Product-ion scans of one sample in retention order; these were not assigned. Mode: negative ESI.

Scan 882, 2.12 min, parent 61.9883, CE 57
61.9883[1.00].

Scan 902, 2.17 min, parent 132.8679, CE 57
76.0927[0.01];77.7029[0.01];132.8678[1.00].

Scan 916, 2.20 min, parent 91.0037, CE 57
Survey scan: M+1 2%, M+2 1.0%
50.1199[0.92];82.0846[1.00].

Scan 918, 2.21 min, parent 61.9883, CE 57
61.9883[1.00].

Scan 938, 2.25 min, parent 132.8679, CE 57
80.0093[0.01];110.0294[0.01];132.8679[1.00].

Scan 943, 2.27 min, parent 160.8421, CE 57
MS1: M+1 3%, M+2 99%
61.3704[0.02];65.2864[0.02];95.1727[0.02];115.9212[0.02];116.9284[0.04];160.8421[1.00].

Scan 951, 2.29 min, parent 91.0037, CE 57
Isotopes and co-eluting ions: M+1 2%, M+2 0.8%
52.7547[0.71];54.1646[0.84];54.5591[1.00];70.1618[0.91].

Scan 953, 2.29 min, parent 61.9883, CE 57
61.9883[1.00].

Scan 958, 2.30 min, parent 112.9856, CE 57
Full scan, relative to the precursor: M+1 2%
68.9958[1.00];112.9857[0.04].

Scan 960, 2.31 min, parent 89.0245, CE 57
53.9395[0.23];58.9226[0.23];89.0243[1.00].

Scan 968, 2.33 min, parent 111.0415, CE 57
51.4993[1.00].

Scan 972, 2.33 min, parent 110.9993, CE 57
81.5888[0.77];110.9979[1.00].

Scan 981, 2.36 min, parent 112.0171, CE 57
68.9958[1.00];86.0284[0.01].

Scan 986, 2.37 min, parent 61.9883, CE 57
61.9883[1.00].

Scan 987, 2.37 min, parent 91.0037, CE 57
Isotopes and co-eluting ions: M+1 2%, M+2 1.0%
58.0535[0.79];69.3198[0.86];77.4253[1.00].

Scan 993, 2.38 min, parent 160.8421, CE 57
116.9285[0.02];160.8422[1.00].

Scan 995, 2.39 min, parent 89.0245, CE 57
52.0872[0.18];52.5115[0.15];58.7960[0.22];60.1219[0.19];89.0245[1.00].

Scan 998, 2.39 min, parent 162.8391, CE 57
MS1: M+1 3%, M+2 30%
61.9883[0.06];104.9014[0.02];118.9926[0.02];162.8392[1.00].

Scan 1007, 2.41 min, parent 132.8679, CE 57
115.9209[0.01];132.8679[1.00].

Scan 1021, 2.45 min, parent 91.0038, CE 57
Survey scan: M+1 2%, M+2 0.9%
57.0850[0.78];59.0478[0.96];64.9838[0.78];65.0648[0.99];69.9937[1.00].

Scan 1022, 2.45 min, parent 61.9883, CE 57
61.9883[1.00].

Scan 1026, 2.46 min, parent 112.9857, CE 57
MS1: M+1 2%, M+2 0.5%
68.9958[1.00];112.9857[0.04].

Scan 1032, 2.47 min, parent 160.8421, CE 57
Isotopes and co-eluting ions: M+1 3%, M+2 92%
67.9154[0.02];116.9286[0.05];160.8422[1.00].

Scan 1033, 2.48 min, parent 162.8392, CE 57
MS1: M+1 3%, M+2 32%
61.9883[0.12];78.9205[0.02];80.9780[0.02];162.8392[1.00].

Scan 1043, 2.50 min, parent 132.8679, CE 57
86.8770[0.01];115.9207[0.01];132.8680[1.00].

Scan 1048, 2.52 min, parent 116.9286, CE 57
73.0295[0.50];99.0085[0.06];99.9259[0.72];100.9260[0.05];116.9286[1.00].

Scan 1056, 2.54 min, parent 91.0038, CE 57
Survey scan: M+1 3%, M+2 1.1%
56.5883[0.84];71.6554[0.80];78.5714[0.94];87.9843[1.00].

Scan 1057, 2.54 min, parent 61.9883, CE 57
61.9883[1.00].

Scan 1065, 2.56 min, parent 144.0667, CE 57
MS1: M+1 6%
115.9205[1.00];144.0657[0.31].

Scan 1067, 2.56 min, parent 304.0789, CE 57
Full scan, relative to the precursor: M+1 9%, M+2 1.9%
61.9883[1.00];103.9196[0.01];123.9464[0.01];201.9989[0.01].

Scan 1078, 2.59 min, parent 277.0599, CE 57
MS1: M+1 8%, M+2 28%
79.9575[1.00];128.1218[0.38];202.1691[0.44];277.0613[0.51].

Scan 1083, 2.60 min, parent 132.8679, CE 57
63.8914[0.01];132.8679[1.00].

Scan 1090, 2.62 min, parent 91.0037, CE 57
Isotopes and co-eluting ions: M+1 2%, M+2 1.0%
58.3972[0.97];67.1713[0.89];79.8209[0.94];87.1076[1.00].

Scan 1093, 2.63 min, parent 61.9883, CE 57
61.9883[1.00].

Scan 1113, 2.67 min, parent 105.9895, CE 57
59.9964[1.00];103.8822[0.04];105.9895[0.10].

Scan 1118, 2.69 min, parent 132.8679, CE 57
50.5652[0.01];109.4759[0.02];132.8679[1.00].

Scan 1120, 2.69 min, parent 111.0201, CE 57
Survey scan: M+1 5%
60.7640[0.03];64.4171[0.04];69.4398[0.04];111.0200[1.00].

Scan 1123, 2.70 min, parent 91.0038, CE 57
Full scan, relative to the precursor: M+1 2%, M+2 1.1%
54.3095[0.90];61.5488[0.86];67.4258[0.92];68.7461[0.91];69.6024[1.00].

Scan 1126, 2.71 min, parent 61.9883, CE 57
61.9883[1.00].

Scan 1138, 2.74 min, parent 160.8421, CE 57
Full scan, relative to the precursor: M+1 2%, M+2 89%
97.9718[0.02];99.9259[0.12];115.1546[0.02];116.9286[0.44];117.9281[0.03];142.9250[0.07];160.8422[1.00].

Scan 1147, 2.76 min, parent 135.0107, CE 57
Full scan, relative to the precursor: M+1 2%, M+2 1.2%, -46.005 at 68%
74.9122[1.00].

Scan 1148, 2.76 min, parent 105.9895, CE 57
59.9964[1.00];83.9824[0.04];85.8896[0.04];105.9895[0.14].

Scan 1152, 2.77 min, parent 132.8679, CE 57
55.2709[0.01];132.8679[1.00].

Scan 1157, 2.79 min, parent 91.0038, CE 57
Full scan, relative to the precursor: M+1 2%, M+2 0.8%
52.9170[0.91];53.0505[0.84];55.9420[0.86];62.0118[0.90];66.9207[0.94];81.9096[0.98];83.9189[1.00].

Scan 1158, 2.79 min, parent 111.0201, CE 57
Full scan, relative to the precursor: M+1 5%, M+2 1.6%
51.4249[0.04];75.9830[0.05];96.4043[0.05];111.0200[1.00].

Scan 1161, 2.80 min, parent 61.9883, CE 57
61.9883[1.00].

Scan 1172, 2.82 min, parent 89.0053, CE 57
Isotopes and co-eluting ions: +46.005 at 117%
62.0148[1.00].

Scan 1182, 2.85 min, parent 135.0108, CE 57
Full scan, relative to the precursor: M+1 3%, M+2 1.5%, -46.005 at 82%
51.1289[0.68];53.5983[0.76];70.7916[0.64];97.2031[0.75];98.2554[1.00];99.9255[0.88].

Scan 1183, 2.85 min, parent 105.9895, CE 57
59.9964[1.00];61.8596[0.03];62.5654[0.04];63.5062[0.03];64.1883[0.04];105.9893[0.16].

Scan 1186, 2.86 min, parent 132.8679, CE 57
104.9069[0.02];115.9208[0.02];132.8679[1.00].

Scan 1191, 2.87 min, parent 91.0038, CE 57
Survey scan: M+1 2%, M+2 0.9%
70.9515[1.00].

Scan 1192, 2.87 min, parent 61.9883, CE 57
61.9883[1.00].

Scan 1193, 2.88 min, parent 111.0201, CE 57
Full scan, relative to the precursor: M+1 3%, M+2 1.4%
56.0778[0.06];60.9227[0.07];62.7482[0.06];69.2435[0.07];71.5468[0.07];98.2150[0.07];111.0200[1.00].

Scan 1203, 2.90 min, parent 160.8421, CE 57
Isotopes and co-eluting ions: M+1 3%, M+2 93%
68.0544[0.02];99.9260[0.08];116.9286[0.59];142.9248[0.09];160.8421[1.00].

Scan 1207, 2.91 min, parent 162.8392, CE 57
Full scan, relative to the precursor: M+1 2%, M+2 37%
61.9883[0.17];111.0602[0.02];116.9292[0.03];118.9252[0.03];139.8365[0.02];162.8393[1.00].

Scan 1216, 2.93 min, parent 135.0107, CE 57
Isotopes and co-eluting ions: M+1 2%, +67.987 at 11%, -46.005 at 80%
60.9953[0.96];69.0743[0.90];98.9623[1.00].

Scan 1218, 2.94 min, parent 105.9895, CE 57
56.5476[0.04];59.9964[1.00];82.2302[0.03];82.8487[0.03];105.9893[0.14].

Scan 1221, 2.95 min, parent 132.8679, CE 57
95.8736[0.02];115.9210[0.03];132.8680[1.00].

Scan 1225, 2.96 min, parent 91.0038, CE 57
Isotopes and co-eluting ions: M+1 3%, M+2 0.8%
67.2329[0.78];73.5357[1.00];75.7927[0.76];75.7976[0.92].

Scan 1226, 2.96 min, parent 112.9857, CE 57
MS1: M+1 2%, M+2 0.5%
68.9958[1.00];112.9857[0.04].

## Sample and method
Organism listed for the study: Eggerthella lenta
Mass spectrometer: Thermo Q Exactive HF hybrid Orbitrap
Sample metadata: chromatography: HILIC; ACQUITY UPLC BEH Amide (150 x 2.1mm,1.7um); material: Bacterial culture supernatant
Data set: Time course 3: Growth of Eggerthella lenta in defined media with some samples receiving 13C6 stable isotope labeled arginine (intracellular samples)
